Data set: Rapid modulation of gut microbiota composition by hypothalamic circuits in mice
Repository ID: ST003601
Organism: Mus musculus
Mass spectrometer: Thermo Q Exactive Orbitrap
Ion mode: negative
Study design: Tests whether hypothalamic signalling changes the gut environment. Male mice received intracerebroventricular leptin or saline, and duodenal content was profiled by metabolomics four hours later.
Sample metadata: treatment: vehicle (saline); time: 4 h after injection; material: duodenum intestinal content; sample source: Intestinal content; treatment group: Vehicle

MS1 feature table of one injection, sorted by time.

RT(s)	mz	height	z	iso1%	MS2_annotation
810	242.0803	7.5e6	1	6	C7H17NO6P-
810	559.2048	4.0e6	1	19
816	128.0367	5.0e6	-	-
819	231.9320	1.9e6	-	-
819	245.9843	1.2e6	-	-
822	91.0044	1.9e8	-	-
822	61.9883	4.9e6	-	-
829	118.0523	1.1e6	-	-
832	91.0044	2.0e8	-	-
838	191.0682	1.6e6	-	-
842	61.9883	5.7e6	-	-
842	112.0530	4.9e6	-	-
845	89.0251	5.2e6	-	-
845	146.9672	3.1e6	-	-
848	91.0015	1.5e6	-	-
851	91.0044	2.2e8	-	-
851	128.0367	6.1e6	1	5
851	93.0086	2.1e6	-	-
874	228.0650	3.8e7	1	6
874	168.0442	5.9e6	1	4
874	93.0087	1.9e6	-	-
874	411.1305	1.5e6	1	11
877	89.0251	5.3e6	-	-
883	91.0044	2.0e8	-	-
890	133.0156	8.3e6	-	-
890	61.9883	3.4e6	-	-
906	91.0044	2.1e8	1	2
906	194.9283	1.0e7	-	-
906	96.9610	7.6e6	-	-
906	128.0367	5.0e6	-	-
906	80.9753	1.2e6	-	-
909	231.9320	1.4e6	-	-
915	61.9883	5.6e6	-	-
922	91.0044	1.8e8	-	-
928	93.0086	2.1e6	-	-
931	91.0016	1.7e6	-	-
938	112.0530	3.6e6	-	-
941	91.0044	2.0e8	1	2
941	61.9883	6.1e6	-	-
951	91.0044	2.2e8	-	-
954	91.0016	1.6e6	-	-
957	146.9672	4.5e6	-	-
957	93.0088	2.1e6	-	-
964	61.9883	5.8e6	-	-
967	112.0530	2.7e6	-	-
970	91.0044	2.1e8	1	2
970	154.0634	2.0e7	1	7
970	163.0746	5.3e6	-	-
970	217.0583	2.7e6	1	7
970	309.1317	1.2e6	-	-
976	128.0367	5.4e6	-	-
989	173.1053	4.4e6	1	6
999	93.0086	2.3e6	-	-
1002	160.8432	2.2e6	-	-
1002	162.8403	1.9e6	-	-
1002	187.8619	1.5e6	-	-
1002	189.8589	9.3e5	-	-
1005	91.0044	2.3e8	-	-
1005	61.9883	6.1e6	-	-
1015	89.0251	5.5e6	-	-
1022	91.0045	2.0e8	-	-
1028	128.0367	4.7e6	-	-
1034	112.0530	1.7e6	-	-
1041	91.0044	2.3e8	1	2
1067	61.9883	5.9e6	-	-
1079	91.0044	2.2e8	1	0
1083	112.0530	2.4e6	-	-
1086	89.0252	5.6e6	-	-
1092	128.0367	4.0e6	-	-
1096	91.0044	1.9e8	1	3
1112	91.0044	2.5e8	-	-
1115	61.9883	6.0e6	-	-
1131	162.8403	2.8e6	-	-
1143	92.0077	5.7e6	-	-
1143	128.0366	4.3e6	-	-
1143	93.0086	2.4e6	-	-
1156	146.9672	8.1e6	-	-
1156	89.0251	5.4e6	-	-
1166	160.8432	3.2e6	-	-
1176	91.0017	1.7e6	-	-
1185	91.0044	2.4e8	-	-
1192	91.0015	1.7e6	-	-
1198	89.0251	5.4e6	-	-
1198	214.8807	2.7e6	-	-
1204	91.0044	2.4e8	1	2
1211	160.8432	3.9e6	-	-
1211	162.8403	3.7e6	-	-
1223	61.9883	5.5e6	-	-
1223	91.0015	1.7e6	-	-
1227	174.9570	2.7e6	1	3
1230	128.0366	4.6e6	-	-
1243	91.0044	2.1e8	-	-
1249	160.8432	3.6e6	-	-
1256	91.0044	2.3e8	1	0
1262	92.0077	5.6e6	-	-
1262	128.0367	3.5e6	-	-
1265	61.9883	5.4e6	-	-
1272	91.0044	2.4e8	-	-
1285	160.8432	4.7e6	-	-
1285	164.8371	1.4e6	-	-
1298	89.0251	5.2e6	-	-
1298	91.0016	1.7e6	-	-
1301	61.9883	5.6e6	-	-
1317	91.0044	2.2e8	1	0
1317	61.9883	5.6e6	-	-
1320	92.0077	5.3e6	-	-
1323	160.8432	4.2e6	-	-
1330	91.0015	1.8e6	-	-
1346	91.0044	2.2e8	1	2
1349	160.8432	4.2e6	-	-
1349	128.0367	2.7e6	-	-
1371	91.0016	1.6e6	-	-
1375	160.8432	4.8e6	-	-
1381	92.0077	5.1e6	-	-
1384	61.9883	5.5e6	-	-
1397	91.0044	2.3e8	1	2
1397	128.0366	3.6e6	-	-
1432	243.8994	1.8e6	-	-
1439	91.0044	2.3e8	1	0
1439	92.0077	5.2e6	-	-
1445	61.9883	6.1e6	-	-
1458	93.0087	2.1e6	-	-
1462	89.0251	5.4e6	-	-
1468	61.9883	5.7e6	-	-
1478	93.0087	2.2e6	1	3
1478	130.0886	1.7e6	-	-
1478	111.0214	1.1e6	-	-
1484	160.8432	4.6e6	-	-
1484	93.0086	2.3e6	-	-
1484	164.8372	1.4e6	-	-
1491	128.0366	3.7e6	-	-
1497	91.0044	2.2e8	1	0
1503	160.8432	4.6e6	-	-
1513	146.9672	9.2e6	-	-
1519	91.0044	2.1e8	-	-
1535	128.0367	4.0e6	-	-
1535	129.9770	8.8e5	-	-
1539	187.8620	1.3e7	-	-
1539	146.9672	1.1e7	-	-
1539	189.8590	8.3e6	1	2
1539	214.8807	7.3e6	-	-
1539	160.8432	5.2e6	-	-
1539	216.8773	2.1e6	-	-
1539	159.8797	1.1e6	-	-
1542	89.0251	4.6e6	-	-
1542	241.8993	1.4e6	-	-
1548	92.0080	4.0e6	-	-
1548	91.0016	1.6e6	-	-
1551	89.0251	4.0e6	-	-
1571	93.0086	2.0e6	-	-
1574	160.8432	5.2e6	-	-
1574	162.8403	5.1e6	-	-
1574	128.0366	2.7e6	-	-
1574	164.8371	1.6e6	-	-
1587	92.0077	4.6e6	-	-
1593	146.9672	1.2e7	-	-
1600	91.0044	1.8e8	1	0
1600	92.0076	4.4e6	-	-
1606	91.0017	1.6e6	-	-
1619	146.9672	1.2e7	-	-
1619	160.8432	5.3e6	-	-
1625	61.9883	8.5e6	-	-
1629	128.0366	2.5e6	-	-
1635	93.0087	1.7e6	-	-
1641	128.0366	3.4e6	-	-
1677	91.0044	1.6e8	1	0
1680	164.8372	1.6e6	-	-
1683	133.0155	1.0e6	-	-
1686	128.0367	2.4e6	-	-
1696	61.9884	9.4e6	-	-
1702	61.9883	1.0e7	1	0
1721	128.0366	2.0e6	-	-
1721	121.9454	9.9e5	-	-
1731	61.9883	1.1e7	-	-
1747	92.0079	2.5e6	-	-
1747	128.0367	1.7e6	-	-
1753	80.9752	1.0e6	-	-
1756	61.9883	1.1e7	-	-
1756	68.9958	9.0e5	-	-
1763	80.9753	1.0e6	-	-
1766	61.9884	9.8e6	-	-
1788	61.9883	9.6e6	1	0
1792	80.9753	1.1e6	-	-
1792	68.9958	9.2e5	-	-
1795	86.0001	1.4e6	-	-
1798	128.0366	1.5e6	-	-
1801	91.0044	8.7e7	-	-
1808	61.9883	8.9e6	-	-
1808	80.9753	1.2e6	-	-
1821	149.9957	5.2e6	-	-
1830	61.9883	8.2e6	-	-
1840	80.9753	1.2e6	-	-
1843	68.9958	1.0e6	-	-
1850	80.9753	1.4e6	-	-
1863	146.9672	6.7e6	-	-
1873	86.0002	1.6e6	-	-
1876	128.0367	1.5e6	-	-
1876	121.9454	9.0e5	-	-
1879	80.9753	1.2e6	-	-
1886	91.0044	7.7e7	-	-
